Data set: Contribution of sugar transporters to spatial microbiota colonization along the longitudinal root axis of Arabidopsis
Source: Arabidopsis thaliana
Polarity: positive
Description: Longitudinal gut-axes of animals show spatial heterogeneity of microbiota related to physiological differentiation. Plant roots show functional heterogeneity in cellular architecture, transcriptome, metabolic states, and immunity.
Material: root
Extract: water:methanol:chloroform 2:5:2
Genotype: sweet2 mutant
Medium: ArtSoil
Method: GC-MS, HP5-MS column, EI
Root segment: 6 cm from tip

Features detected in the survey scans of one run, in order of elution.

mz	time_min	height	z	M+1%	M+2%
329.1	14.75	1.7e3	-	-	-
237.0	14.75	1.6e3	-	-	-
405.1	14.75	1.5e3	-	-	-
184.0	14.75	1.5e3	-	-	-
153.0	14.75	1.5e3	-	-	-
348.1	14.75	1.5e3	1	36	-
408.1	14.75	1.4e3	-	-	-
381.1	14.75	1.3e3	-	-	-
392.2	14.75	1.3e3	-	-	-
209.0	14.75	5.3e3	-	-	-
330.1	14.75	5.1e3	-	-	-
70.0	14.75	4.3e3	-	-	-
97.0	14.75	3.5e3	-	-	-
389.2	14.75	3.4e3	-	-	-
346.1	14.75	3.4e3	-	-	-
316.1	14.75	3.2e3	-	-	-
111.0	14.75	2.9e3	-	-	-
422.2	14.75	2.4e3	1	43	18
328.1	14.75	2.2e3	-	-	-
98.0	14.75	2.1e3	-	-	-
258.1	14.75	1.9e3	-	-	-
420.1	14.75	1.9e3	-	-	-
288.1	14.75	1.8e3	-	-	-
523.3	14.75	1.7e3	-	-	-
394.1	14.75	1.5e3	-	-	-
450.2	14.75	1.5e3	1	41	-
289.1	14.75	1.4e3	-	-	-
138.0	14.75	1.4e3	-	-	-
284.0	14.75	1.4e3	-	-	-
199.0	14.75	1.4e3	-	-	-
351.1	14.75	1.3e3	-	-	-
139.0	14.75	1.3e3	-	-	-
152.0	14.76	2.8e3	-	-	-
314.1	14.76	1.3e3	-	-	-
156.1	14.80	9.8e3	-	-	-
146.0	14.80	1.7e3	-	-	-
317.2	14.80	8.4e3	1	36	-
313.2	14.80	1.5e3	-	-	-
518.3	14.81	1.8e3	-	-	-
428.1	14.81	1.5e3	-	-	-
